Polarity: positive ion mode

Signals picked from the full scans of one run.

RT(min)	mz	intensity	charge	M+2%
15.11	525.523	1.9e1	-	-
15.11	113.963	1.6e1	-	-
15.11	137.970	1.4e1	-	-
15.11	700.684	1.1e1	-	-
15.11	109.518	1.0e1	-	-
15.11	710.666	1.0e1	-	-
15.12	223.988	5.0e1	-	-
15.12	453.788	3.0e1	-	-
15.12	660.644	2.6e1	-	-
15.12	715.187	1.7e1	-	-
15.12	542.200	1.7e1	-	-
15.12	302.901	1.6e1	-	-
15.12	478.433	1.5e1	-	-
15.12	490.428	9.1e0	-	-
15.13	554.423	3.6e1	-	-
15.13	110.017	2.9e1	-	-
15.13	520.484	2.8e1	-	-
15.13	624.632	2.6e1	-	-
15.13	532.484	2.6e1	-	-
15.13	467.274	2.3e1	-	-
15.13	666.672	2.2e1	-	-
15.13	597.604	1.7e1	-	-
15.13	628.585	1.7e1	-	-
15.13	154.965	1.4e1	-	-
15.13	633.593	1.1e1	-	-
15.13	653.672	1.1e1	-	-
15.13	538.191	1.0e1	-	-
15.14	552.544	5.2e1	-	-
15.14	580.568	3.8e1	-	-
15.14	594.582	3.7e1	-	-
15.14	100.958	3.0e1	-	-
15.14	618.598	2.9e1	-	-
15.14	658.620	2.9e1	-	-
15.14	138.981	2.9e1	-	-
15.14	652.652	2.6e1	-	-
15.14	480.465	2.2e1	-	-
15.14	665.675	1.9e1	-	-
15.14	101.964	1.9e1	-	-
15.14	556.573	1.3e1	-	-
15.14	215.891	1.0e1	-	-
15.14	534.496	3.2e1	-	-
15.14	544.484	1.7e1	-	-
15.14	614.542	1.2e1	-	-
15.14	730.717	1.0e1	-	-
15.14	629.572	9.1e0	-	-
15.15	620.601	4.1e1	-	-
15.15	634.622	3.3e1	-	-
15.15	568.583	3.1e1	-	-
15.15	649.648	2.4e1	-	-
15.15	103.954	1.7e1	-	-
15.15	188.976	1.3e1	-	-
15.15	105.954	1.2e1	-	-
15.15	675.637	1.0e1	-	-
15.16	536.514	4.9e1	-	-
15.16	144.985	4.9e1	-	-
15.16	592.569	3.9e1	-	-
15.16	562.526	3.8e1	-	-
15.16	575.530	1.7e1	-	-
15.16	528.543	1.6e1	-	-
15.16	530.471	1.6e1	-	-
15.16	113.515	1.5e1	-	-
15.16	665.684	1.4e1	-	-
15.16	158.987	9.1e0	-	-
15.17	101.009	4.1e1	-	-
15.17	572.517	2.7e1	-	-
15.17	553.542	2.5e1	-	-
15.17	927.219	1.9e1	-	-
15.17	124.965	1.5e1	-	-
15.17	701.671	1.2e1	-	-
15.17	111.614	9.6e0	-	-
15.18	145.956	5.5e1	-	-
15.18	165.990	5.4e1	-	-
15.18	606.583	4.4e1	-	-
15.18	223.991	3.6e1	-	-
15.18	453.779	3.1e1	-	-
15.18	256.910	2.9e1	-	-
15.18	512.517	2.9e1	-	-
15.18	314.273	2.2e1	-	-
15.18	584.512	2.0e1	-	-
15.18	591.574	1.9e1	-	-
15.18	492.451	1.8e1	-	-
15.18	470.460	1.3e1	-	-
15.18	381.209	1.3e1	-	-
15.19	101.507	4.9e1	-	-
15.19	538.523	4.3e1	-	-
15.19	632.612	3.0e1	-	-
15.19	593.579	2.4e1	-	-
15.19	167.985	2.2e1	-	-
15.19	472.324	1.7e1	-	-
15.19	441.285	1.4e1	-	-
15.19	247.881	1.3e1	-	-
15.20	541.201	4.9e1	-	-
15.20	117.960	3.3e1	-	-
15.20	624.642	2.7e1	-	-
15.20	614.556	2.1e1	-	-
15.20	525.511	2.0e1	-	-
15.20	485.288	1.9e1	-	-
15.20	554.414	1.9e1	-	-
15.20	651.654	1.9e1	-	-
15.20	653.671	1.6e1	-	-
15.20	668.604	1.3e1	-	-
15.20	125.974	1.2e1	-	-
15.20	207.022	1.2e1	-	-
15.20	515.355	5.2e1	-	-
15.20	595.599	2.7e1	-	-
15.20	338.344	1.6e1	-	-
15.20	178.989	1.1e1	-	-
15.21	534.489	3.8e1	-	-
15.21	532.481	3.3e1	-	-
15.21	496.485	3.0e1	-	-
15.21	484.491	2.5e1	-	-
15.21	678.679	1.9e1	-	-
15.21	615.558	1.8e1	-	-
15.21	673.641	1.8e1	-	-
15.21	273.172	1.3e1	-	-
15.22	608.611	4.3e1	-	-
15.22	524.513	4.2e1	-	-
15.22	284.907	3.9e1	-	-
15.22	526.525	3.5e1	-	-
15.22	544.480	1.9e1	-	-
15.22	598.611	1.9e1	-	-
15.22	603.561	1.8e1	-	-
15.22	113.966	1.6e1	-	-
15.23	568.570	3.1e1	-	-
15.23	688.660	1.9e1	-	-
15.23	700.658	1.8e1	-	-
15.23	513.517	1.7e1	-	-
15.23	302.968	1.4e1	-	-
15.23	539.191	1.3e1	-	-
15.23	102.127	1.2e1	-	-
15.23	514.537	1.1e1	-	-
15.24	144.982	5.2e1	-	-
15.24	610.608	4.1e1	-	-
15.24	650.657	2.7e1	-	-
15.24	505.242	2.4e1	-	-
15.24	449.267	1.8e1	-	-
15.25	548.518	4.9e1	-	-
15.25	674.667	3.1e1	-	-
15.25	630.587	2.6e1	-	-
15.25	539.528	2.4e1	-	-
15.25	551.530	2.3e1	-	-
15.25	615.574	2.0e1	-	-
15.25	569.584	2.0e1	-	-
15.25	656.603	1.8e1	-	-
15.25	543.198	1.7e1	-	-
15.25	559.385	1.7e1	-	-
15.25	245.880	4.6e1	-	-
15.25	594.596	4.4e1	-	-
15.25	567.564	2.6e1	-	-
15.25	674.650	2.4e1	-	-
15.25	670.624	2.2e1	-	-
15.25	686.654	1.9e1	-	-
15.25	672.643	1.9e1	-	-
15.25	156.987	1.8e1	-	-
15.25	286.899	1.7e1	-	-
15.25	633.467	9.1e0	-	-
15.26	145.955	5.1e1	-	-
15.26	167.989	2.2e1	-	-
15.26	589.549	2.0e1	-	-
15.26	565.554	2.0e1	-	-
15.26	577.556	1.9e1	-	-
15.26	450.387	1.8e1	-	-
15.26	528.531	1.7e1	-	-
15.26	647.634	1.7e1	-	-
15.26	338.340	1.2e1	-	-
15.26	497.482	1.2e1	-	-
15.27	522.495	3.9e1	-	-
15.27	618.595	3.9e1	-	-
15.27	602.553	3.1e1	-	-
15.27	507.472	1.3e1	-	-
15.27	542.198	1.3e1	-	-
15.27	509.281	1.2e1	-	-
15.28	576.543	4.4e1	-	-
15.28	453.777	2.9e1	-	-
15.28	607.603	2.7e1	-	-
15.28	565.544	2.3e1	-	-
15.28	633.613	2.2e1	-	-
15.28	547.506	1.4e1	-	-
15.28	696.629	1.0e1	-	-
15.29	648.634	3.4e1	-	-
15.29	664.670	2.4e1	-	-
15.29	535.499	2.2e1	-	-
15.29	313.904	2.0e1	-	-
15.29	671.620	1.6e1	-	-
15.30	146.978	3.1e1	-	-
15.30	652.660	2.7e1	-	-
15.30	611.635	1.9e1	-	-
15.30	619.606	1.9e1	-	-
15.30	587.535	1.7e1	-	-
15.30	642.584	1.7e1	-	-
15.30	273.164	1.6e1	-	-
15.30	562.143	1.3e1	-	-
15.31	427.295	5.1e1	-	-
15.31	512.517	3.4e1	-	-
15.31	498.494	3.4e1	-	-
15.31	648.646	3.3e1	-	-
15.31	520.481	3.1e1	-	-
15.31	542.560	2.5e1	-	-
15.31	584.602	2.0e1	-	-
15.31	494.810	1.9e1	-	-
